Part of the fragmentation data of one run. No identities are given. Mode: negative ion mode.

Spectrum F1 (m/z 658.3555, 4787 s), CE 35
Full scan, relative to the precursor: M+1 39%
(612.4212,100), (640.7501,78), (393.2368,36), (596.3620,30), (574.3746,26)
(476.3931,23), (571.0518,21), (250.1701,14), (279.2775,13), (566.2860,12)
(583.4675,11), (582.4584,11), (412.2535,10), (546.2341,9), (332.2445,9)
(442.0422,9), (568.4244,8), (641.6966,8), (604.4963,7), (620.4695,7)
(614.7692,6), (491.2634,5)

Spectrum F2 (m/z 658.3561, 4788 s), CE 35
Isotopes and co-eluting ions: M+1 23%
(525.4973,100), (593.6039,96), (612.3290,87), (590.3171,57), (415.4888,57)
(310.1741,50), (640.6964,48), (584.4661,46), (544.1158,42), (476.3528,36)
(515.8154,34), (264.0648,33), (530.2845,31), (434.7156,28), (484.4902,28)
(649.0947,24), (367.3919,22), (279.1142,21), (611.3535,20), (496.5220,19)
(622.3810,19), (478.5543,17), (641.4973,15), (195.1234,13), (350.0362,11)

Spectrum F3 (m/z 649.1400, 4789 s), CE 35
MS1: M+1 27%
(605.2634,100), (631.1711,23), (280.3050,8), (588.1616,6), (441.2725,5)
(217.1682,4), (550.2999,4), (357.2031,4), (603.5056,4), (519.0591,4)
(263.3175,3), (287.1782,3), (359.1653,3), (605.9395,3), (465.5050,3)
(312.3853,3), (380.4638,2), (533.0324,2), (502.5023,2), (632.0404,2)

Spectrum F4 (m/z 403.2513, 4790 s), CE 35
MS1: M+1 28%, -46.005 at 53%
(388.2243,100), (357.2457,85), (339.3237,72), (385.2738,55), (389.0538,30)
(387.3339,12), (369.2029,9), (367.3208,8), (275.0800,6), (245.0668,5)
(358.9471,5), (345.1899,5), (257.0951,5), (362.3893,3), (317.2234,3)
(375.3439,3), (374.3040,2)

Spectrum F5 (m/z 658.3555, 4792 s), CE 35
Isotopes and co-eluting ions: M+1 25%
(582.2401,100), (643.0410,75), (611.8808,74), (476.4389,66), (278.1149,60)
(595.6586,56), (433.2803,55), (640.5676,47), (508.4760,43), (596.6540,38)
(614.4064,35), (528.3632,29), (436.4785,25), (638.1910,22), (337.2262,19)
(510.2159,17), (578.4794,14), (424.1017,13)

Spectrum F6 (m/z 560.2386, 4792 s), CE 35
(476.4027,100), (514.3011,13), (399.3801,7), (542.5167,6), (541.5143,4)
(419.2993,3), (470.4319,3), (424.3182,2), (179.0177,2), (492.1642,2)
(458.0763,2), (524.2106,2), (246.1322,2)

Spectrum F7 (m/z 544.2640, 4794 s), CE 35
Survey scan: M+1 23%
(476.4041,100), (498.4329,2)

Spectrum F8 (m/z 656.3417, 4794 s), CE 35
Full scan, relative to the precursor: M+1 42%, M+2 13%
(624.0606,100), (254.1535,98), (553.1748,67), (578.3147,43), (609.6985,42)
(593.4728,42), (508.5159,42), (638.7003,41), (581.8200,40), (562.6605,35)
(597.7902,35), (412.2380,35), (612.8072,35), (471.1318,34), (619.5812,33)
(366.2412,31), (247.1076,28), (331.1089,24), (610.5087,23), (592.0938,20)
(314.1740,19), (548.3719,19), (486.4001,15)

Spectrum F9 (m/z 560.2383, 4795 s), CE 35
(476.3458,100), (399.3962,15), (514.1242,5), (538.0560,4), (541.6428,4)
(524.4310,3), (443.4645,3), (498.0390,3), (542.3607,3), (488.2070,3)
(381.4409,3)

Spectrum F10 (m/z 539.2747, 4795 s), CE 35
(521.3989,100), (467.3631,81), (208.7966,76), (503.1244,66), (493.3521,47)
(431.1192,44), (179.0545,44), (495.1423,39), (371.2537,31), (401.9290,28)
(479.5573,28), (391.3070,26), (413.1725,25), (405.3344,25), (519.0443,20)
(364.1606,17), (230.7376,15), (511.6523,15), (451.5301,9)

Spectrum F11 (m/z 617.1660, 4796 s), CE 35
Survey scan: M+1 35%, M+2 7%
(571.2565,100), (525.2974,27)

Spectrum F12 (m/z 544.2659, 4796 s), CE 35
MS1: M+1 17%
(476.3067,100)

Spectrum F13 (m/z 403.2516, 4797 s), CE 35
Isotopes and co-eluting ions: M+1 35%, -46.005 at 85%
(388.0614,100), (357.2004,52), (339.3329,48), (389.2044,20), (369.1972,7)
(385.1355,7), (367.2762,4), (375.1175,4), (227.2391,4), (325.1147,4)
(315.1655,3), (248.0825,2), (341.1116,2), (359.4453,2), (340.2010,2)

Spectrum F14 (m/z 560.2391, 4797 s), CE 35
(476.3463,100), (514.1320,10), (498.8179,8), (524.3609,4), (338.6927,4)
(402.1391,3), (399.2097,3), (464.1934,2)

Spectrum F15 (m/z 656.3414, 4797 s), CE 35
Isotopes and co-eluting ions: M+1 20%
(610.4457,100), (476.1642,89), (620.3989,78), (350.1576,64), (638.2062,59)
(641.7270,51), (405.1937,48), (473.6635,48), (276.3286,32), (363.0198,30)
(592.8989,27), (322.2423,27), (613.5871,26), (572.0110,22), (612.5702,22)
(628.5266,20), (580.5299,19), (594.4501,17), (395.3956,15), (538.6700,9)

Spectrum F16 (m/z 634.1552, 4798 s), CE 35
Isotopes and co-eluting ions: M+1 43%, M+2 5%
(615.3536,100), (554.2053,57), (588.2835,38), (566.3908,37), (605.6293,25)
(587.6006,24), (463.3779,24), (464.2952,23), (280.1685,22), (568.2888,21)
(476.7108,19), (598.1592,19), (251.1121,18), (430.0677,18), (547.3000,18)
(579.6151,17), (561.4407,16), (530.2380,15), (507.4586,15), (601.6661,15)
(618.9687,14), (213.2581,14), (550.0151,13), (264.1248,13), (527.1484,13)
(541.4142,12), (590.3704,12), (522.4158,11), (456.4419,10), (545.5808,10)
(510.8204,9), (387.4749,9), (557.8100,9), (503.4887,8), (551.3890,8)
(319.3340,8)

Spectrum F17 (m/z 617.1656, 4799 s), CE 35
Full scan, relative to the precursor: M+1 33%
(571.2967,100), (525.3246,36), (309.1740,4), (487.2689,3)

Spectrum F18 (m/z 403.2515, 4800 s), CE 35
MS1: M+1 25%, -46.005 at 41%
(388.0291,100), (357.1047,45), (339.3312,26), (385.2097,21), (389.2563,20)
(342.9497,3), (358.9418,3), (373.2375,3), (344.2769,3), (303.2491,3)
(306.7452,2)

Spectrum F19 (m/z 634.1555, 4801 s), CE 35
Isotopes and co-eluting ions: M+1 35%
(615.3339,100), (588.1458,79), (587.3803,60), (573.3096,40), (510.3884,36)
(616.5571,35), (507.3416,34), (308.1496,31), (569.9085,30), (476.0746,30)
(251.1022,28), (275.0618,26), (550.2795,21), (487.3389,21), (313.0062,21)
(557.3291,20), (605.0554,18), (553.5831,16), (533.8013,16), (546.2961,16)
(372.3087,16), (460.5280,15), (284.8750,13), (303.3047,13), (563.2739,13)
(576.7652,12), (617.7010,12), (530.1682,11), (308.9991,6)

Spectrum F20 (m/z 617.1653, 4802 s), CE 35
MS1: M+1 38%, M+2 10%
(571.2366,100), (525.3382,31), (541.3292,5), (585.3342,2)

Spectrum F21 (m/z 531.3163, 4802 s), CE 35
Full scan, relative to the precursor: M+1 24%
(207.1436,100), (495.6617,67), (469.6656,58), (485.2187,40), (513.2487,25)
(439.4244,19), (161.1983,18), (514.4395,18), (486.7250,15), (446.1455,14)
(475.6665,14), (503.3204,14), (248.8883,13), (447.0585,12), (400.1702,11)
(242.9591,10), (355.0399,10), (255.0070,10), (331.0668,9), (467.9006,8)
(316.6953,7), (341.1643,6), (189.1868,6), (285.9227,6), (269.0086,6)
(484.0551,6), (487.5481,6), (499.3754,6), (396.9792,5), (426.4950,5)
(201.0289,5), (442.9560,5), (295.0986,5), (457.1204,4), (281.0340,4)
(473.5246,4)

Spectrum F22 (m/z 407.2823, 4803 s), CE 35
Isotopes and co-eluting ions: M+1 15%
(389.3382,100), (343.3589,16), (361.2735,9), (329.3745,5)

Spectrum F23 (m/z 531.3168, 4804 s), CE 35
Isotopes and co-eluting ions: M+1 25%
(207.0946,100), (513.5910,45), (495.7790,44), (487.2919,34), (214.9349,30)
(496.4192,24), (337.3784,19), (331.1564,16), (355.1387,13), (243.9651,12)
(485.5286,9), (516.3406,9), (333.0845,9), (457.3972,9), (243.0724,8)
(383.2007,8), (397.2359,7), (284.9695,7), (295.2092,7), (483.8342,7)
(517.0439,6), (489.6926,4), (385.2290,4), (275.0161,4), (462.8401,4)
(506.0129,4), (313.1693,4), (514.2523,3), (281.1077,3), (490.4610,3)
(477.8983,3), (283.0477,2), (458.2802,2)

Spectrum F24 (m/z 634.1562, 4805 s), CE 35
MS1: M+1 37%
(557.4282,100), (615.6904,44), (587.6629,42), (597.9657,33), (344.0303,31)
(610.8144,29), (596.4479,27), (553.5500,27), (461.3854,23), (511.3320,22)
(566.3287,20), (377.6720,20), (459.5247,19), (589.6050,17), (536.5594,17)
(616.5039,14), (457.5383,14), (467.5688,14), (598.7039,12), (522.2584,12)
(619.3300,12), (350.2623,12), (408.3583,11), (455.7767,11), (244.9619,11)
(550.4880,10), (371.3894,10), (538.0927,9), (190.8275,8), (590.4507,8)
(469.2885,8), (504.3089,7), (303.8715,7), (410.8132,6), (608.9565,5)
(305.3148,4)

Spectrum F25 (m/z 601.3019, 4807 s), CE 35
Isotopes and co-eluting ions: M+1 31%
(293.3304,100), (275.1521,10), (556.6699,9), (281.1259,8), (565.3561,8)
(555.8361,7), (319.2002,7), (211.1370,7), (210.2560,6), (459.5375,5)
(583.4579,5), (563.4502,5), (338.9659,4), (472.5682,4), (381.3941,4)
(475.5206,3), (555.0354,3), (587.1349,3), (585.6450,3), (345.3068,3)
(389.6587,2), (441.8655,2), (183.0890,2)

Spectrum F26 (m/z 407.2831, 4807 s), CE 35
(389.4505,100), (343.2466,19), (361.3137,8), (310.9331,3)

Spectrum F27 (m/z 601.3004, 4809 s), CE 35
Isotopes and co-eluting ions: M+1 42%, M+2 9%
(293.3019,100), (275.2298,40), (583.6295,27), (563.0952,25), (389.3602,13)
(565.3931,13), (316.9880,12), (423.0809,10), (582.0969,9), (555.1931,8)
(427.2855,8), (529.2743,7), (495.4360,7), (300.7952,7), (255.3000,6)
(269.2823,6), (183.0412,5), (541.9803,5), (272.1928,5), (433.3658,5)
(254.2136,5), (387.2725,4), (277.1482,4), (355.3195,4), (553.4816,4)
(417.3343,4), (231.2361,4), (514.9277,4), (359.1585,4), (235.1385,4)
(561.9684,3), (283.2031,3), (210.9842,3), (424.9009,3), (273.2141,3)
(557.1837,2)

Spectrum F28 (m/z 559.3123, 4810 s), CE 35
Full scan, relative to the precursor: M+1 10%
(277.3088,100), (513.1508,65), (541.5729,10), (253.1549,9), (523.0906,6)
(524.1124,4), (391.1609,4), (515.2780,4), (485.2170,4), (302.2339,3)
(542.4681,3), (307.3555,3)

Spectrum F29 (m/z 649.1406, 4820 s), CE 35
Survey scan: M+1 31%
(605.3136,100), (631.5364,11), (573.3589,5), (423.2195,5), (630.5512,4)
(603.1478,3), (427.1080,3), (307.3358,2), (621.4199,2), (589.2233,2)

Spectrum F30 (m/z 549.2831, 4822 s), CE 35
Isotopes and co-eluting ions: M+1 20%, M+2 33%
(513.4258,100), (463.4537,66), (531.2465,63), (291.1495,50), (327.0276,40)
(486.3265,38), (206.9819,33), (378.1343,33), (421.4327,29), (433.0426,27)
(366.9823,24), (241.0432,23), (221.0900,22), (368.3297,17), (505.0556,15)
(491.1506,15), (452.3891,13)

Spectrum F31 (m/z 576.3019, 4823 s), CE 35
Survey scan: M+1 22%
(531.9510,100), (558.2730,30), (540.0906,27), (502.7093,24), (539.0140,23)
(475.4650,21), (567.0433,20), (311.9842,18), (540.7366,17), (549.3198,15)
(513.4395,14), (255.0169,14), (522.4828,11), (262.9203,11), (329.1764,11)
(170.9871,9), (476.4781,9), (424.3742,8), (572.0529,8), (332.1493,8)
(393.4421,7), (542.2094,7), (348.1938,7), (507.0693,6), (547.0250,6)
(460.2877,5), (530.3033,4)

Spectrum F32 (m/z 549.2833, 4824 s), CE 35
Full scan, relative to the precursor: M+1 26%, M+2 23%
(530.6053,100), (505.3831,89), (513.1528,36), (514.5974,26), (321.1383,20)
(531.3613,20), (522.2375,18), (305.3741,16), (215.9454,13), (247.9241,11)
(353.2964,9), (431.6965,9), (469.3037,8), (345.2953,8), (306.2014,8)
(348.0363,7), (206.9501,4)

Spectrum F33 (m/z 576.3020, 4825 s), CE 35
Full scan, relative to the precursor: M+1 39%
(532.2296,100), (424.1343,36), (492.1450,22), (251.0555,21), (480.2647,20)
(541.3444,20), (573.5790,18), (540.2377,17), (500.5207,16), (391.4153,15)
(504.2806,15), (531.2617,12), (344.3787,10), (427.4849,9), (558.6845,9)
(530.3850,9), (392.2706,7), (514.5530,7), (521.1110,7), (386.2520,6)

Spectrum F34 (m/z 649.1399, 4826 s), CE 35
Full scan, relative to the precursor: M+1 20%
(605.3627,100), (604.6509,16), (399.2062,7), (547.5734,5), (587.3851,4)
(403.0229,4), (423.7202,3), (565.5605,3), (429.2142,3), (631.5033,3)
(348.8705,2), (630.6675,2), (561.2709,2), (409.7874,2), (556.9729,2)

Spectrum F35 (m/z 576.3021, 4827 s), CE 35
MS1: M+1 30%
(540.3713,100), (510.2202,99), (533.2653,95), (514.5735,92), (318.2797,59)
(532.0546,54), (557.7962,48), (428.1241,33), (492.1791,32), (558.4391,29)
(538.5477,21), (496.5921,18), (311.2328,18), (319.3537,12), (412.2559,11)

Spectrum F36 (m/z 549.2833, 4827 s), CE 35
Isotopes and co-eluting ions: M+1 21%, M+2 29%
(277.3181,100), (503.2459,76), (513.1804,68), (473.6615,55), (339.1993,41)
(505.5610,39), (531.2158,38), (506.7985,33), (478.0223,30), (531.8873,30)
(425.4260,18), (529.8402,18), (346.2985,18), (210.0707,18), (517.2756,15)
(259.9390,12), (293.0739,12), (171.0041,12), (379.0828,12), (486.4945,8)
(476.1429,7), (529.1049,6)

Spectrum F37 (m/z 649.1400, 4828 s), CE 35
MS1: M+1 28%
(605.3564,100), (602.3644,10), (273.2329,7), (603.3600,6), (613.4670,5)
(581.1849,5), (560.0450,5), (630.6240,4), (631.4701,4), (612.8262,4)
(563.6847,4), (473.4398,4), (562.9055,3), (616.2787,3), (445.6503,3)
(371.3889,3), (396.3712,3), (585.5067,2), (367.1072,2), (366.2963,2)

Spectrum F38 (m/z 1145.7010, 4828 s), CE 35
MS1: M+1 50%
(1114.4089,100), (1127.2156,59), (872.9622,27), (1101.5055,27), (1069.9778,11)
(1122.8782,4)

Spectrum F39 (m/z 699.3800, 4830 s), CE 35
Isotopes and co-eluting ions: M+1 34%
(653.2247,100), (631.4313,40), (655.6147,5), (335.1049,4), (397.0803,3)
(681.5297,3), (667.2386,3), (465.3879,3), (439.3236,3), (283.0462,2)
(591.4304,2)

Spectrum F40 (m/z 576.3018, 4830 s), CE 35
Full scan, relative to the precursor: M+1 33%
(535.2781,100), (531.4579,73), (298.9011,56), (481.3732,56), (549.2388,49)
(558.9831,43), (269.2813,41), (313.2483,39), (501.2810,31), (533.6032,26)
(429.2346,23), (346.8955,21), (480.4779,17), (521.5703,15), (391.3275,13)
(476.2917,12), (444.0271,11)

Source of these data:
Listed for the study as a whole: Petroselinum crispum, blank sample
Instrument: LTQ-FT (Thermo Fisher Scientific)
Run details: organism: Petroselinum crispum; tissue: shoot; treatment: cultivation shelf grown; cultivar: Paramount
Dataset: LC-MS analysis of parsley
